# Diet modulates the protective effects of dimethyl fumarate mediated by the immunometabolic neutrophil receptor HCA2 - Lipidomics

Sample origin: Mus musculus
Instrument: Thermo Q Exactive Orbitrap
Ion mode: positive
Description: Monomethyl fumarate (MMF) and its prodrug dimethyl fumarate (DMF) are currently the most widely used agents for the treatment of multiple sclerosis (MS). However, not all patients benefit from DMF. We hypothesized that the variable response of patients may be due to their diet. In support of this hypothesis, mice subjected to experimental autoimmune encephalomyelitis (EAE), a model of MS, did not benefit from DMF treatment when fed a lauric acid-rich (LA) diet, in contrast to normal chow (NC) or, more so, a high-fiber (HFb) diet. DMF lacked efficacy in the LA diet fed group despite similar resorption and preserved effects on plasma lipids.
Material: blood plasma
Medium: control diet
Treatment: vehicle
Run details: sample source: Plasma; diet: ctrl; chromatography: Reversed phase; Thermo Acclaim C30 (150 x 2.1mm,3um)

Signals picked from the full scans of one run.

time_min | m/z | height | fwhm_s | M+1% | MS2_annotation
7.53 | 752.5189 | 1.3e7 | 13 | 43 |
7.59 | 805.5552 | 2.0e7 | 17 | - |
7.68 | 756.5523 | 4.5e8 | 21 | 46 |
7.68 | 778.5337 | 5.8e7 | 18 | 50 | C42H78NO8P [M+Na]+
7.68 | 689.5576 | 4.8e7 | 15 | 48 |
7.68 | 792.5517 | 2.0e7 | 15 | 53 | C45H79NO8P+
7.68 | 711.5395 | 1.2e7 | 15 | 43 |
7.71 | 1584.0932 | 1.2e7 | 13 | 101 |
7.71 | 1562.1107 | 1.2e7 | 26 | 92 |
7.71 | 856.5826 | 1.1e7 | 21 | 52 | PC 42:9, C50H82NO8P [M+H]+
7.76 | 806.5672 | 6.3e8 | 17 | 51 |
7.76 | 828.5483 | 7.7e7 | 13 | 49 |
7.86 | 780.5523 | 3.9e8 | 12 | 50 | C44H78NO8P [M+H]+
7.86 | 599.5018 | 7.0e7 | 14 | 43 |
7.86 | 802.5336 | 3.8e7 | 12 | 51 |
7.86 | 876.5572 | 3.5e7 | 11 | 53 |
7.86 | 719.5680 | 1.5e7 | 14 | 37 | C39H79N2O7P [M+H]+
7.86 | 818.5663 | 1.4e7 | 18 | 47 | C47H80NO8P [M+H]+
7.86 | 859.5304 | 1.2e7 | 11 | 50 |
7.86 | 881.5126 | 1.2e7 | 11 | 49 |
8.00 | 782.5680 | 1.1e9 | 16 | 48 |
8.00 | 804.5490 | 1.0e8 | 19 | 49 |
8.00 | 1564.1269 | 3.5e7 | 16 | 92 |
8.00 | 1586.1085 | 2.3e7 | 16 | 99 |
8.00 | 625.5177 | 2.2e7 | 12 | 44 | C41H69O4+
8.00 | 902.5734 | 1.1e7 | 12 | 49 |
8.06 | 768.5533 | 2.6e7 | 16 | 49 |
8.12 | 575.5023 | 2.5e7 | 13 | 40 | C37H68O5 [M+H-H2O]+
8.22 | 794.5677 | 2.4e7 | 15 | 50 | C45H81NO8P+
8.22 | 623.5026 | 1.6e7 | 15 | 49 |
8.27 | 744.5531 | 1.0e8 | 15 | 45 | C41H78NO8P [M+H]+
8.27 | 778.5349 | 3.9e7 | 22 | 45 | C42H78NNaO8P+
8.27 | 766.5348 | 1.3e7 | 12 | - |
8.32 | 1194.8162 | 4.5e7 | 12 | 84 |
8.37 | 1562.1100 | 1.6e7 | 12 | 107 |
8.43 | 828.5480 | 9.6e7 | 29 | 56 |
8.43 | 1634.1084 | 4.8e7 | 18 | 118 |
8.43 | 770.5679 | 4.2e7 | 25 | 48 | C43H81NO8P+
8.43 | 2440.6706 | 2.3e7 | 12 | 81 |
8.43 | 2441.1731 | 1.8e7 | 12 | 46 |
